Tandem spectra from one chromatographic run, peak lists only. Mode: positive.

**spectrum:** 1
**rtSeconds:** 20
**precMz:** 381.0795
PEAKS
137.0461 | 2; 141.0991 | 1; 151.1093 | 2; 184.0601 | 1; 185.0432 | 1; 185.9597 | 2;
203.0551 | 5; 207.0110 | 1; 232.9066 | 1; 244.1028 | 1; 249.0415 | 1; 379.0314 | 1;
379.1195 | 36; 379.1961 | 2; 381.0791 | 100

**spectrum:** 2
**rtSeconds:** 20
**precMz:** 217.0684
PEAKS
85.0284 | 53; 86.0986 | 5; 86.8688 | 2; 144.1000 | 3; 159.0662 | 8; 187.0887 | 2;
201.0919 | 3; 217.0703 | 100

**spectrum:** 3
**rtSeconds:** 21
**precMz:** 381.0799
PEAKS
112.0818 | 1; 137.0449 | 4; 138.0499 | 1; 139.8502 | 1; 162.9784 | 1; 169.0965 | 1;
180.9023 | 1; 186.0753 | 1; 199.0273 | 1; 201.9756 | 1; 202.0763 | 1; 203.0530 | 1;
233.0325 | 1; 233.0546 | 1; 243.1309 | 1; 248.0754 | 1; 258.1123 | 2; 261.8647 | 1;
269.0875 | 1; 281.1050 | 1; 289.0624 | 1; 336.0392 | 1; 356.0726 | 1; 375.2265 | 1;
379.0642 | 2; 379.1230 | 26; 381.0791 | 100

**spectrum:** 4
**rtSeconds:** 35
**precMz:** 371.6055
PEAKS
84.0426 | 100; 85.0258 | 19; 102.0537 | 36; 130.0525 | 63; 131.0261 | 16; 136.0607 | 21;
142.0352 | 21; 149.0648 | 21; 150.0618 | 22; 152.0370 | 18; 162.0182 | 20; 168.0643 | 33;
177.0189 | 22; 177.0320 | 25; 190.9580 | 18; 196.9955 | 19; 237.0187 | 17; 257.0185 | 18;
259.0560 | 22; 271.0191 | 18; 284.9691 | 17; 307.0851 | 65; 320.0624 | 33; 326.0809 | 18;
355.0661 | 19; 363.0918 | 21; 365.0803 | 18; 369.0710 | 17

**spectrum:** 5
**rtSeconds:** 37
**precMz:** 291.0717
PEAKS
84.0448 | 12; 128.0707 | 11; 130.0526 | 19; 159.0268 | 57; 160.0318 | 11; 161.0324 | 9;
162.0820 | 17; 168.0672 | 7; 177.0846 | 10; 182.1174 | 10; 190.9687 | 9; 207.0483 | 13;
211.0628 | 6; 215.0319 | 9; 215.1373 | 7; 222.0412 | 10; 230.0922 | 8; 230.1406 | 14;
233.0283 | 10; 245.1155 | 8; 261.0259 | 9; 264.0474 | 8; 268.0193 | 8; 272.9673 | 11;
276.1426 | 15; 279.2440 | 10; 281.0729 | 11; 291.0736 | 100

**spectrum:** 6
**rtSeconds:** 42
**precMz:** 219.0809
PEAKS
78.0768 | 5; 85.0284 | 9; 87.0467 | 12; 90.0495 | 5; 112.0380 | 5; 116.0588 | 9;
131.0851 | 8; 142.0273 | 8; 159.0665 | 8; 162.0081 | 9; 177.0151 | 10; 178.9495 | 6;
184.0994 | 8; 187.9628 | 11; 202.0552 | 10; 212.9552 | 8; 215.9703 | 14; 219.0778 | 100

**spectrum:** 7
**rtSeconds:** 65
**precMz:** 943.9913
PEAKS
136.0591 | 11; 250.0908 | 11; 305.0838 | 9; 365.0926 | 10; 392.0724 | 9; 529.6882 | 7;
565.9742 | 8; 632.6541 | 6; 634.5718 | 7; 644.9324 | 8; 649.4233 | 12; 685.7814 | 5;
692.9123 | 10; 701.8358 | 6; 704.8525 | 6; 749.1320 | 6; 774.8098 | 8; 817.3049 | 7;
834.3720 | 12; 840.6857 | 8; 846.5608 | 11; 849.0217 | 10; 899.7558 | 6; 927.3405 | 5;
941.9453 | 5; 943.9948 | 100

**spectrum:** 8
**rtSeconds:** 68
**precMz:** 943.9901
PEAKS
302.9451 | 8; 434.1252 | 13; 435.9105 | 6; 469.0040 | 7; 643.9997 | 6; 651.0529 | 8;
694.9263 | 6; 739.2566 | 6; 748.8322 | 6; 788.7890 | 10; 801.3740 | 8; 805.8094 | 7;
823.0032 | 12; 833.2746 | 9; 869.7766 | 6; 943.9886 | 100

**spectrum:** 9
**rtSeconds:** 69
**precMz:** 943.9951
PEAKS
321.1470 | 11; 321.2352 | 9; 440.8099 | 6; 476.9282 | 10; 480.0844 | 7; 533.9062 | 11;
584.9339 | 9; 612.7467 | 9; 622.0381 | 9; 633.2943 | 7; 633.9384 | 5; 651.0179 | 6;
684.2063 | 11; 736.4462 | 12; 738.0226 | 9; 761.8614 | 13; 829.7883 | 5; 929.5848 | 9;
944.0080 | 100

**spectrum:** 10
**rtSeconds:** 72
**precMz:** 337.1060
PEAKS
80.9419 | 8; 113.0532 | 10; 149.0120 | 17; 150.0151 | 10; 209.9500 | 7; 211.1400 | 8;
223.0485 | 5; 233.0308 | 10; 277.1816 | 9; 279.0440 | 8; 289.9180 | 12; 291.0222 | 14;
320.2924 | 10; 329.2020 | 8; 335.1661 | 12; 335.2164 | 11; 337.1083 | 100

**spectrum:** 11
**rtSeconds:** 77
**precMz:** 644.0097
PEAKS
237.0439 | 35; 274.8949 | 100; 313.9521 | 88; 368.8825 | 94; 396.8589 | 53; 399.0974 | 41;
400.8401 | 32; 435.6971 | 79; 464.4572 | 56; 489.2224 | 97; 499.9190 | 53; 505.1492 | 65;
545.0421 | 53; 550.8701 | 76; 622.0358 | 41; 625.7373 | 50; 638.4352 | 62; 641.2988 | 32

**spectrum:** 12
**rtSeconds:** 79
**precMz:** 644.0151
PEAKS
112.0502 | 7; 135.0021 | 10; 259.0362 | 6; 277.9022 | 7; 300.3710 | 9; 361.9378 | 9;
378.9532 | 7; 380.9305 | 7; 384.8326 | 7; 408.8506 | 8; 417.9330 | 7; 435.9882 | 13;
446.9607 | 8; 448.9777 | 5; 470.8232 | 8; 491.4460 | 7; 504.0451 | 23; 516.1530 | 7;
551.0087 | 4; 557.9370 | 7; 591.0874 | 8; 597.1761 | 8; 605.0842 | 5; 644.0086 | 100

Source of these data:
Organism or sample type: Mus musculus
MS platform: Bruker impact HD (Q-TOF)
Preparation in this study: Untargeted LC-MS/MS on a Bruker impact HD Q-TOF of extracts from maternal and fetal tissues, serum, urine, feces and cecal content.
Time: embryonic day 17.5
Material: fetal liver
Project: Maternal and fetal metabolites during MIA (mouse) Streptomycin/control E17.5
